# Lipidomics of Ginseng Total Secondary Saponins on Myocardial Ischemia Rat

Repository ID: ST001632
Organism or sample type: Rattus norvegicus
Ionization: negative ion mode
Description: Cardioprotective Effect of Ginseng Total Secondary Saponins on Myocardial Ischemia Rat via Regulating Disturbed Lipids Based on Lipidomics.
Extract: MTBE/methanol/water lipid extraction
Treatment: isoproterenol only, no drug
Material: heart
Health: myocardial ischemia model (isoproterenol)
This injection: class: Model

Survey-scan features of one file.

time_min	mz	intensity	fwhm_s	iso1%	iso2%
8.52	732.272	6.8e3	9	36	-
8.52	658.268	4.2e3	4	-	-
8.52	849.564	2.2e3	21	-	-
8.52	905.578	2.1e3	21	-	-
8.52	528.813	1.4e3	4	-	-
8.54	829.558	4.1e3	32	-	-
8.54	800.259	3.8e3	9	-	-
8.54	940.646	2.7e3	11	-	-
8.54	596.273	1.0e3	7	-	-
8.56	1000.568	6.9e3	5	46	-
8.56	1037.658	5.3e3	4	-	-
8.56	855.584	4.8e3	28	-	-
8.56	586.315	4.6e3	8	-	-
8.56	586.268	3.4e3	5	-	-
8.56	792.493	2.3e3	28	-	-
8.56	603.271	2.1e3	33	-	-
8.56	950.674	1.7e3	15	-	-
8.57	899.543	4.0e3	4	-	-
8.57	585.243	3.8e3	7	-	-
8.57	653.229	2.2e3	7	-	-
8.57	564.331	2.1e3	14	-	-
8.59	517.255	9.1e3	5	-	-
8.59	622.334	7.7e3	7	40	-
8.61	1049.597	5.8e3	5	-	-
8.61	660.350	4.3e3	5	-	-
8.61	502.271	3.4e3	4	-	-
8.63	871.270	3.8e3	5	-	-
8.63	967.666	3.7e3	16	-	-
8.63	600.312	3.1e3	7	-	-
8.65	803.283	5.5e3	5	-	-
8.65	1099.614	3.7e3	4	-	-
8.65	627.408	2.5e3	12	-	-
8.67	620.354	5.3e3	7	-	-
8.67	567.271	5.3e3	7	-	-
8.67	1066.623	4.1e3	4	-	-
8.67	918.495	3.6e3	14	40	-
8.67	806.413	2.4e3	11	-	-
8.67	602.269	2.1e3	5	-	-
8.68	504.310	6.9e3	7	-	-
8.68	534.282	5.8e3	8	-	-
8.68	736.480	2.4e3	20	-	-
8.70	572.297	2.9e3	11	-	-
8.70	623.237	2.6e3	49	-	-
8.70	1124.629	1.8e3	4	-	-
8.72	791.490	6.8e3	45	-	-
8.72	950.676	1.8e3	5	-	-
8.74	614.269	9.6e3	7	30	-
8.74	1049.608	7.6e3	5	-	-
8.74	642.378	4.2e3	5	-	-
8.74	682.256	3.5e3	7	-	-
8.76	805.410	4.0e3	20	-	-
8.78	464.315	6.3e3	5	-	-
8.83	622.313	4.6e3	9	-	-
8.83	580.363	2.9e3	10	-	-
8.88	528.287	1.4e3	8	-	-
8.96	618.378	3.5e3	5	-	-
8.98	554.326	8.2e3	5	40	-
8.98	579.292	6.9e3	5	-	-
8.99	961.629	8.1e3	4	48	-
8.99	616.285	7.8e3	7	-	-
8.99	684.272	4.3e3	4	-	-
8.99	855.584	3.0e3	8	-	-
9.05	763.533	1.1e4	4	50	-
9.05	598.313	3.7e3	5	-	-
9.05	829.560	1.5e3	10	-	-
9.07	772.324	1.1e4	8	34	-
9.07	653.339	5.2e3	8	-	-
9.07	840.312	5.0e3	8	-	-
9.07	721.327	2.8e3	5	-	-
9.07	950.677	1.3e3	10	-	-
9.08	652.323	5.3e3	8	-	-
9.08	626.320	5.2e3	8	-	-
9.08	612.351	4.7e3	4	-	-
9.08	838.594	2.2e3	11	-	-
9.08	568.093	1.6e3	8	114	-
9.10	594.377	8.0e3	8	33	-
9.10	569.375	6.3e3	4	-	-
9.10	698.320	5.8e3	7	-	-
9.10	922.640	5.8e3	4	-	-
9.10	1108.716	5.2e3	4	-	-
9.10	738.536	4.3e3	8	-	-
9.10	644.393	4.2e3	4	-	-
9.10	545.864	3.7e3	5	-	-
9.10	612.368	3.1e3	7	-	-
9.10	694.308	2.4e3	5	-	-
9.10	612.388	2.4e3	5	-	-
9.10	568.613	2.3e3	5	-	-
9.10	568.652	2.2e3	7	57	-
9.10	568.139	2.1e3	5	167	-
9.10	568.604	2.1e3	5	-	-
9.10	568.116	1.9e3	3	101	-
9.10	568.073	1.8e3	4	83	-
9.10	568.065	1.8e3	5	85	-
9.10	568.678	1.8e3	4	64	-
9.10	568.133	1.7e3	4	104	-
9.10	568.121	1.7e3	5	112	-
9.10	568.041	1.7e3	4	-	-
9.10	568.644	1.6e3	5	-	-
9.10	568.102	1.6e3	7	-	-
9.10	568.109	1.6e3	5	-	-
